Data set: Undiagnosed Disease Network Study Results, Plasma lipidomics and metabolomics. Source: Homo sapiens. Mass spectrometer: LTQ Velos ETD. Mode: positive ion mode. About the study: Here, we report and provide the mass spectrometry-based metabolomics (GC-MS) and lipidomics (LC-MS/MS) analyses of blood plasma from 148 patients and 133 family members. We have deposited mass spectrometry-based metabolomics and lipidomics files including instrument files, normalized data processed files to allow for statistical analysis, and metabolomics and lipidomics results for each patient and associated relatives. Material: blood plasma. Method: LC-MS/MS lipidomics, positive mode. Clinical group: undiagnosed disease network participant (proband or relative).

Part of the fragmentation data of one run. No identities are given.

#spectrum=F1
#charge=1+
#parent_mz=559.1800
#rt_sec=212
(279.0932 550), (280.0964 999), (281.0996 585)

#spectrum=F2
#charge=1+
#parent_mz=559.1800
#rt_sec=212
(279.0995 534), (280.0768 999), (281.0540 508), (541.2945 32)

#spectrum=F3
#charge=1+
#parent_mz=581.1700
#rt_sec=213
(301.0750 501), (302.0782 999), (303.0813 534)

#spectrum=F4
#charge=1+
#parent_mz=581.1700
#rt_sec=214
(301.0525 767), (302.0420 999), (303.0102 353)

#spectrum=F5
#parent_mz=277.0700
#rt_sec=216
(121.0452 347), (123.9853 104), (148.8457 173), (157.0039 138)
(163.1405 162), (164.9279 109), (171.0394 103), (171.9719 150)
(174.9158 99), (187.2262 115), (218.2268 165), (219.2100 999)
(221.1995 154), (230.9855 178), (233.0567 123), (241.2946 124)
(249.2977 174), (259.2778 639)

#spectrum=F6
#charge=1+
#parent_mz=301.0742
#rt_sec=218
(240.2327 8), (301.0751 999)

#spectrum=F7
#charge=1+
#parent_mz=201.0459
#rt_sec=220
(95.0243 140), (113.9909 328), (127.0580 70), (133.0804 154)
(140.0591 385), (145.1050 90), (152.9963 97), (154.2031 91)
(154.9972 194), (156.0141 131), (160.0809 213), (166.0793 155)
(167.0265 132), (169.1497 104), (173.0713 405), (177.9438 120)
(183.1447 999), (184.0025 123)

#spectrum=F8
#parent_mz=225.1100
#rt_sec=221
(55.0337 633), (79.0926 55), (81.0734 999), (83.0922 22)
(93.0442 27), (97.0610 114), (99.0465 210), (107.0773 118)
(109.0798 92), (110.9326 36), (123.1072 26), (125.0044 130)
(135.1161 43), (152.9901 875), (165.0658 31), (178.8727 39)
(197.0512 33), (207.1614 195)

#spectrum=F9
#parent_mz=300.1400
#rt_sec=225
(81.9530 37), (99.0225 31), (106.0726 33), (123.1437 41)
(144.9969 27), (155.1676 38), (168.0352 31), (172.1410 49)
(200.0279 123), (201.1494 41), (211.9165 34), (221.0841 37)
(241.1420 103), (253.2466 36), (260.0043 27), (282.1815 232)
(283.1211 558), (300.1373 999)

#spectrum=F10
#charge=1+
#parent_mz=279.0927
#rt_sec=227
(138.9784 42), (148.9808 310), (180.8095 41), (201.0923 28)
(204.1053 72), (205.0181 999), (243.2631 27), (261.1346 79)

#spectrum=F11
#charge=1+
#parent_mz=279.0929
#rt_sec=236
(148.9418 279), (203.1315 22), (204.9854 999), (261.1058 51)

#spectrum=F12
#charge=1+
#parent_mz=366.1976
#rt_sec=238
(104.9124 21), (127.9461 23), (203.8642 21), (279.0931 999)
(330.2021 23)

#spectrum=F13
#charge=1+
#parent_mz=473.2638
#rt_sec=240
(107.9556 87), (117.8936 90), (119.0852 129), (323.7679 91)
(357.1434 244), (371.1632 638), (409.1741 999)

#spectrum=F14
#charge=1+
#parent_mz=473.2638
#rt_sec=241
(341.1957 139), (353.2279 104), (357.1972 121), (371.0913 299)
(375.2741 88), (387.2625 157), (399.0667 111), (409.2188 180)
(413.3660 236), (415.1153 209), (417.0769 128), (419.2896 99)
(427.3102 191), (431.7598 273), (437.3023 354), (455.2741 999)
(456.1532 216), (473.2593 631)

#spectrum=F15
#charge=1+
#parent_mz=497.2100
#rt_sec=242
(97.0046 173), (101.0595 33), (117.0099 27), (149.0362 60)
(167.0467 82), (189.0312 196), (195.0419 35), (197.0573 521)
(241.0627 136), (245.0937 999), (301.1562 376), (391.1069 65)
(401.2087 560), (409.1174 38), (419.2193 170), (440.1313 41)
(441.1339 39), (447.1693 129)

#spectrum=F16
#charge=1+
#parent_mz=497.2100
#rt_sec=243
(196.9621 127), (301.0237 27), (401.1279 454), (409.0236 21)
(418.3605 40), (419.1508 999), (439.0551 33), (440.0723 126)
(441.0696 95), (447.1021 249), (465.1177 567), (479.1192 271)

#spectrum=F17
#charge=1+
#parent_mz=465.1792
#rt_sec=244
(331.0304 21), (387.0901 269), (408.2099 27), (409.0469 999)
(433.0592 396)

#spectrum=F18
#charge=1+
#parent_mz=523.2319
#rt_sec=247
(262.8288 33), (293.2308 27), (380.1281 28), (384.9878 33)
(403.2251 90), (409.4767 37), (424.9046 116), (442.9557 44)
(459.8073 31), (463.1913 102), (465.0930 999), (468.4226 46)
(474.1975 27), (479.9437 34), (495.8830 30), (505.4117 247)
(506.1752 126), (512.0298 41)

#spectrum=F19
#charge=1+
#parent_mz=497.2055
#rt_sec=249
(196.9601 113), (301.1326 31), (401.1188 450), (419.1009 999)
(439.0784 22), (440.0357 95), (441.0267 98), (447.0734 242)
(465.0782 548), (479.0984 263)

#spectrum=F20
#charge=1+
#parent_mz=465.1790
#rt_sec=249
(331.1130 28), (387.1188 329), (408.2838 42), (409.0660 999)
(433.0742 512)

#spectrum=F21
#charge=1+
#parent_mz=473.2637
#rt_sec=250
(100.9704 126), (236.8488 103), (257.1910 117), (271.2003 116)
(280.8258 113), (284.0860 147), (333.8594 107), (357.1443 173)
(360.3217 123), (365.6841 123), (371.1628 448), (409.1751 999)
(417.3670 120)

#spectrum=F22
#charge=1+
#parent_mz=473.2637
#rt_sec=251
(237.1879 126), (283.1617 113), (335.3428 143), (345.2738 117)
(353.2568 144), (357.2285 303), (371.2395 252), (409.3475 220)
(410.3968 149), (413.2349 169), (413.9640 231), (415.2390 345)
(417.4847 274), (419.4153 107), (429.1398 107), (437.4380 545)
(455.1732 999), (456.3773 380)

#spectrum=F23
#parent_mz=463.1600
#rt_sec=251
(275.0078 108), (351.0392 164), (407.1018 999), (463.1642 349)

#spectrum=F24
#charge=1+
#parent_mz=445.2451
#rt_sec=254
(96.0048 130), (120.0477 136), (167.0563 117), (178.1687 142)
(221.2366 129), (284.8696 434), (300.1465 201), (341.0153 137)
(380.8621 119), (427.3213 165), (445.2453 999)

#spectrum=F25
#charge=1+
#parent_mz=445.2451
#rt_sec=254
(223.2362 65), (257.0874 78), (277.1911 53), (285.0689 96)
(327.2598 53), (341.0316 66), (346.9037 94), (357.2600 118)
(385.2778 165), (389.3298 84), (391.1632 74), (407.7584 61)
(409.1466 203), (415.1988 49), (427.3307 873), (428.4129 91)
(429.0270 999), (436.7922 266)

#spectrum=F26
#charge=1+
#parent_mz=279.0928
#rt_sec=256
(148.9584 294), (204.9846 999), (261.1446 44)

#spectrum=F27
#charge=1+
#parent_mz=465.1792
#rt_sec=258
(331.1866 21), (387.1358 286), (408.3181 52), (409.1028 999)
(433.1122 455)

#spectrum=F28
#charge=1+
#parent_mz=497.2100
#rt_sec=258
(197.0282 133), (301.1205 28), (370.2321 23), (371.2238 21)
(401.2047 436), (419.1952 999), (439.1715 37), (440.1499 163)
(441.1327 125), (447.1482 226), (465.1569 563), (479.1733 272)

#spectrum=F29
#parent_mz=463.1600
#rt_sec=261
(275.0079 113), (351.0392 206), (407.1019 999), (463.1643 261)

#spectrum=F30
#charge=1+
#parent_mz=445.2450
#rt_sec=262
(183.1205 56), (197.2435 127), (249.2877 60), (261.1422 90)
(263.0756 53), (315.0966 73), (319.3788 54), (363.3763 87)
(385.3509 59), (387.1913 127), (389.2767 51), (401.0639 248)
(409.2981 139), (413.2398 231), (427.2095 986), (428.2141 365)
(429.0917 999), (436.8612 195)

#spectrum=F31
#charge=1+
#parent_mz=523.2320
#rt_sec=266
(183.9968 25), (193.0041 28), (262.9409 23), (280.1634 23)
(325.1041 33), (424.9093 35), (463.0546 304), (464.4449 80)
(465.0636 999), (477.3266 37), (505.3318 117)

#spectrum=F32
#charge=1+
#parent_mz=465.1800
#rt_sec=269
(331.2298 47), (377.1455 25), (387.1539 673), (408.1877 56)
(409.1132 904), (433.1392 999)

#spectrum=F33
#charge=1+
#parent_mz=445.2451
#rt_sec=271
(123.0937 117), (185.1105 70), (238.9417 62), (269.2052 60)
(273.2370 73), (274.8395 41), (281.1053 40), (293.0927 49)
(317.2163 53), (343.1722 42), (347.1277 176), (387.0344 99)
(407.1574 47), (409.2385 129), (425.1864 99), (427.3059 999)
(428.2941 161), (429.1577 650)

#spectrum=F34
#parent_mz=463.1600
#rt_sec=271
(275.0080 129), (351.0394 210), (407.1022 999), (463.1646 520)

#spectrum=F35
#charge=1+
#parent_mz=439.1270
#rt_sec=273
(164.8939 46), (179.0703 31), (194.9498 988), (209.0363 22)
(258.9704 31), (283.0177 57), (313.0504 999), (327.0834 24)
(382.9326 469), (421.2007 38)

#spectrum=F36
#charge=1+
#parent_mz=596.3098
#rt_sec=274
(195.0465 61), (210.1077 78), (239.0747 104), (283.1266 59)
(306.3749 42), (327.1488 60), (371.1735 99), (381.7817 88)
(387.3067 42), (409.2848 41), (476.3251 43), (495.0717 999)
(497.1744 71), (509.2994 118), (577.4308 49), (578.5062 139)
(579.2807 172), (587.8101 88)

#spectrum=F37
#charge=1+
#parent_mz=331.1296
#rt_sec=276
(83.0175 68), (101.0372 39), (174.9779 609), (180.9811 57)
(227.0862 85), (231.0350 395), (275.0714 999), (301.1126 20)
(313.1057 29)

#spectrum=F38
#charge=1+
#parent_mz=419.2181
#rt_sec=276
(189.0311 213), (245.0936 999), (301.1560 216), (419.2191 21)

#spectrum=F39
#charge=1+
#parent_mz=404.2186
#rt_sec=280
(123.0250 105), (136.9681 116), (181.1508 195), (182.2103 119)
(185.2038 105), (191.1353 164), (199.2357 146), (305.1273 238)
(316.0777 117), (319.2565 284), (340.6802 128), (342.0206 232)
(346.1847 135), (347.0370 248), (369.2050 284), (376.2376 196)
(387.2447 999), (395.8523 397)

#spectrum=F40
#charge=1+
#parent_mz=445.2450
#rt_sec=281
(110.0534 47), (147.0706 161), (182.9810 49), (184.0255 45)
(203.1098 112), (225.0233 103), (272.2073 49), (286.2793 59)
(333.0651 47), (346.9109 55), (355.0783 106), (399.4034 120)
(409.4588 356), (413.1534 28), (429.1084 999)

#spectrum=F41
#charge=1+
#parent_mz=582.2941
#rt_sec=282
(222.0685 51), (314.1401 24), (409.0490 45), (449.5029 37)
(480.9626 30), (485.0125 142), (495.1457 999), (509.4078 31)
(522.8428 154), (524.5051 45), (533.0002 31), (538.2921 33)
(545.0568 28), (546.1252 39), (564.2155 115), (565.0515 155)
(570.6875 43), (572.8559 58)

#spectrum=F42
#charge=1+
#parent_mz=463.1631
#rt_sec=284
(189.0477 33), (245.0300 43), (253.0721 65), (274.9413 280)
(351.0688 119), (403.0926 21), (407.0326 999), (427.3464 21)
(444.2590 23), (445.2864 72)

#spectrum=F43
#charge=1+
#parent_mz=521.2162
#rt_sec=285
(264.2521 158), (279.2287 143), (303.1261 59), (311.2744 75)
(329.1339 67), (347.3158 696), (363.2687 63), (385.1363 65)
(422.8733 130), (435.8833 62), (459.4144 90), (460.9594 112)
(463.1080 149), (485.2900 336), (502.4832 723), (503.3816 999)
(504.2664 273), (512.7416 145)

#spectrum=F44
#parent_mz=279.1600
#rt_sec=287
(149.0231 999)

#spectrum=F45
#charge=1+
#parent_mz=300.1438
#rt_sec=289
(106.0296 51), (122.0726 41), (146.0639 38), (151.1079 89)
(167.9891 48), (171.0073 52), (204.1940 37), (205.1657 79)
(240.1431 183), (242.2746 55), (244.0404 235), (254.1766 188)
(265.1747 49), (268.0979 53), (273.0327 34), (281.3457 66)
(282.2549 478), (283.1640 999)

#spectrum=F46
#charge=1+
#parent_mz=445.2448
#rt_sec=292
(125.0734 66), (133.1370 54), (145.1034 141), (149.0428 53)
(251.9205 58), (284.8687 297), (300.1426 208), (343.1298 115)
(352.3386 58), (364.8364 172), (372.1808 67), (427.3232 84)
(434.0780 76), (445.2444 999)

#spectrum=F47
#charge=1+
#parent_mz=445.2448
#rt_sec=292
(133.0444 57), (210.9622 95), (339.2382 65), (343.1407 88)
(355.4237 55), (357.2149 61), (371.2640 70), (383.2054 60)
(385.1561 168), (386.1204 87), (387.1895 78), (401.3297 81)
(403.3734 73), (409.3712 302), (417.4238 65), (427.2717 999)
(428.2907 216), (429.1690 755)

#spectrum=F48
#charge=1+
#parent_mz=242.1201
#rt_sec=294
(106.1181 64), (123.0941 61), (127.0980 67), (137.0797 62)
(182.1780 425), (183.1645 74), (186.1901 71), (189.1054 52)
(196.2189 348), (198.2368 53), (200.8015 102), (206.1744 134)
(207.1052 141), (210.1721 96), (213.1219 186), (214.1681 129)
(224.0573 999), (225.2616 847)

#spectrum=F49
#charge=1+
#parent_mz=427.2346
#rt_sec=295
(110.9779 83), (128.8949 157), (141.1449 74), (193.1678 43)
(269.2458 999), (287.2396 264), (297.2644 45), (315.2313 78)
(328.8840 370), (341.3505 80), (343.1097 148), (353.1384 44)
(367.1997 62), (368.0371 43), (369.0782 104), (391.0352 96)
(409.2638 706), (410.3299 273)

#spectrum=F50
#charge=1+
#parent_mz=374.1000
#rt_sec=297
(138.9104 52), (140.0467 42), (140.9318 476), (312.1768 30)
(313.1324 140), (314.0854 999), (342.1530 32)

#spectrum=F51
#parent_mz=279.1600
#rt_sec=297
(149.0231 999), (201.0463 39)

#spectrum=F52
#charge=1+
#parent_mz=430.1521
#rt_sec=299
(205.1519 94), (318.8861 579), (320.9916 999), (342.0868 496)
(343.2645 92), (345.1422 182), (359.9660 95), (365.4452 101)
(370.1820 202), (371.0573 179), (372.1362 264), (373.2086 107)
(385.3436 106), (411.2853 548), (412.1975 981), (413.1096 922)
(420.8014 92), (421.6702 140)

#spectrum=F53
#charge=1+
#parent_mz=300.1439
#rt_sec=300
(90.1110 142), (133.1635 110), (165.9995 155), (168.0061 87)
(175.1082 86), (215.1398 134), (226.2796 153), (239.2091 123)
(240.1244 148), (244.0902 400), (254.1323 109), (265.2282 101)
(270.2223 115), (272.3104 111), (278.8052 119), (282.2635 356)
(283.1661 999), (284.1360 106)

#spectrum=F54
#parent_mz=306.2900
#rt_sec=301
(123.1068 35), (147.0404 34), (150.0243 22), (152.1475 41)
(169.0094 27), (177.1677 29), (242.2303 25), (243.1306 81)
(244.0116 62), (246.2427 83), (247.1953 79), (249.3055 38)
(261.7780 33), (265.1850 28), (288.2556 190), (289.1573 260)
(290.1621 29), (306.2878 999)

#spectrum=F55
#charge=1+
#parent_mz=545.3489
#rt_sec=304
(283.1342 155), (328.8178 234), (339.1185 193), (341.2566 118)
(359.0240 118), (371.2359 166), (416.1987 149), (423.2624 175)
(425.2185 125), (459.9684 140), (485.1489 542), (486.1194 154)
(487.1806 137), (509.2618 154), (513.3607 222), (526.6022 251)
(527.3639 999), (528.3321 216)

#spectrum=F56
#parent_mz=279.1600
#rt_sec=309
(149.0232 999)

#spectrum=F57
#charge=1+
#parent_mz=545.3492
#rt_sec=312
(245.0242 259), (267.2327 178), (277.2968 149), (303.1836 165)
(388.2554 246), (403.2620 144), (415.0392 251), (419.2245 203)
(482.0689 263), (485.1023 403), (487.2158 315), (502.0775 310)
(502.7807 265), (510.2936 147), (513.3627 260), (517.0244 153)
(527.2389 999), (536.5811 325)

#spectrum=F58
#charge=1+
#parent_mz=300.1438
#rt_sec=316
(109.1137 97), (156.0174 70), (164.9967 52), (167.9978 252)
(184.1399 65), (193.0114 92), (199.1396 51), (205.1017 128)
(206.0562 64), (239.8313 538), (241.0934 242), (247.2485 54)
(253.9821 78), (265.1874 136), (268.2192 164), (282.0347 999)
(283.0856 799), (284.1092 484)

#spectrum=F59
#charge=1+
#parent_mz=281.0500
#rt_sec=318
(123.1350 133), (125.0395 49), (149.0671 94), (150.0274 111)
(151.0654 172), (161.1999 52), (179.2064 64), (189.1698 52)
(193.2046 101), (206.1951 141), (207.0712 488), (221.1750 109)
(237.2385 56), (239.1655 56), (249.1218 63), (253.3017 84)
(263.2203 999), (264.2369 146)

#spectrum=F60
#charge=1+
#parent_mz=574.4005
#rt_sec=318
(94.0778 193), (104.0501 179), (124.0563 180), (146.0870 213)
(181.0782 201), (184.0734 999), (226.8942 184), (232.2784 214)
(250.2202 199), (273.9492 200), (286.3243 195), (313.1070 212)
(351.0386 190), (413.7770 353), (493.0762 223), (493.7415 605)

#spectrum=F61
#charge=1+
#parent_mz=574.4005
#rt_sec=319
(385.3166 134), (429.0352 141), (438.7968 123), (455.1804 147)
(471.0475 178), (476.0959 148), (489.1219 154), (497.4734 219)
(511.1686 201), (515.1014 174), (517.0719 169), (529.3757 137)
(538.4310 291), (539.2366 223), (541.5756 161), (555.9973 999)
(557.1396 660), (565.0569 286)

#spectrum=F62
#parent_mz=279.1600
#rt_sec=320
(149.0231 999)

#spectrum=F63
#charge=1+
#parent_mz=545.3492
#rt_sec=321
(343.8212 245), (355.1608 197), (371.1591 272), (419.0373 615)
(443.2076 249), (447.1356 330), (460.1470 383), (467.2062 203)
(471.1927 233), (485.3147 999), (487.2572 235), (489.2072 245)
(498.8848 289), (509.3704 270), (522.0894 271), (527.3138 976)
(528.2607 503), (536.5986 685)

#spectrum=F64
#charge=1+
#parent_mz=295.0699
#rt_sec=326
(122.9582 85), (149.1667 65), (169.1153 48), (179.1807 43)
(189.0566 65), (197.1432 63), (206.9044 55), (213.1201 46)
(217.0994 54), (221.1316 52), (235.2375 52), (237.1570 115)
(253.2332 52), (259.1199 105), (263.1374 76), (276.1816 80)
(277.1336 999), (278.2190 58)

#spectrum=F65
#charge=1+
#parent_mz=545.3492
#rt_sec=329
(253.0563 211), (265.2451 254), (322.2177 250), (355.2843 281)
(383.1468 252), (385.1474 263), (415.2205 219), (447.0168 294)
(451.2699 248), (478.3936 383), (483.3136 197), (485.0191 703)
(501.1138 223), (506.9062 185), (509.2732 523), (510.2511 209)
(527.2553 999), (528.2209 257)

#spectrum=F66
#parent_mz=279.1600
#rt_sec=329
(149.0231 999), (201.0458 24)

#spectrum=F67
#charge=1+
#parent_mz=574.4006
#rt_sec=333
(339.7255 124), (371.0573 125), (399.3939 126), (431.2877 194)
(457.1738 198), (471.0001 139), (487.2130 323), (488.3302 173)
(489.0121 122), (514.4411 285), (516.3076 240), (531.2462 156)
(538.1616 217), (539.0318 295), (542.3203 148), (555.4861 336)
(556.3686 838), (557.3105 999)

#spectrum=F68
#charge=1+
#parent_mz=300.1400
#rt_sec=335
(95.0548 195), (98.0957 127), (114.1344 167), (127.0290 128)
(153.0834 148), (165.0772 352), (168.1046 152), (177.2219 197)
(187.1381 118), (215.0795 121), (239.1916 121), (243.2572 198)
(254.0502 277), (258.1922 236), (264.3088 272), (282.2640 823)
(283.2283 999), (284.1885 128)

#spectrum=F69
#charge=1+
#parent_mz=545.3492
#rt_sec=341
(184.2045 475), (185.2253 121), (186.0016 321), (221.1604 113)
(223.1359 137), (277.2575 190), (398.9812 130), (415.3501 110)
(447.1355 119), (457.4106 194), (463.3744 130), (475.3717 152)
(481.8750 105), (483.1978 117), (485.3583 130), (509.5132 211)
(526.4516 376), (527.4359 999)

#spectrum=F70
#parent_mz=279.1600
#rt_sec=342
(149.0231 999), (201.0460 32)

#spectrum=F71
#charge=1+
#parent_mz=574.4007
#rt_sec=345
(314.9368 128), (355.2000 204), (431.0004 132), (454.3791 142)
(487.2551 271), (489.3743 230), (500.2707 182), (511.1249 341)
(513.5291 192), (515.1604 170), (520.6310 183), (538.5336 128)
(539.4011 336), (542.3201 337), (552.0738 298), (555.7269 646)
(556.4668 691), (557.3118 999)

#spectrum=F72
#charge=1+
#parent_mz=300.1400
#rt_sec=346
(100.1386 46), (145.1933 44), (155.0923 64), (165.1499 62)
(177.0177 90), (186.0059 86), (197.1238 45), (212.1604 78)
(217.9274 57), (223.2052 86), (227.2270 50), (229.1555 79)
(240.2041 340), (241.1203 262), (254.2655 75), (264.3025 106)
(282.1616 999), (283.1618 766)

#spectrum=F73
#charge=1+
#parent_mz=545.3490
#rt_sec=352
(184.0395 159), (267.1143 93), (333.3163 118), (339.3109 94)
(357.2522 94), (397.3380 84), (460.0599 136), (461.3304 262)
(483.3265 222), (484.1350 105), (485.3815 93), (491.2733 156)
(498.4206 76), (510.9690 106), (513.3708 167), (526.0718 109)
(527.3539 999), (528.3017 131)

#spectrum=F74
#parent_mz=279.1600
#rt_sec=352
(149.0231 999)
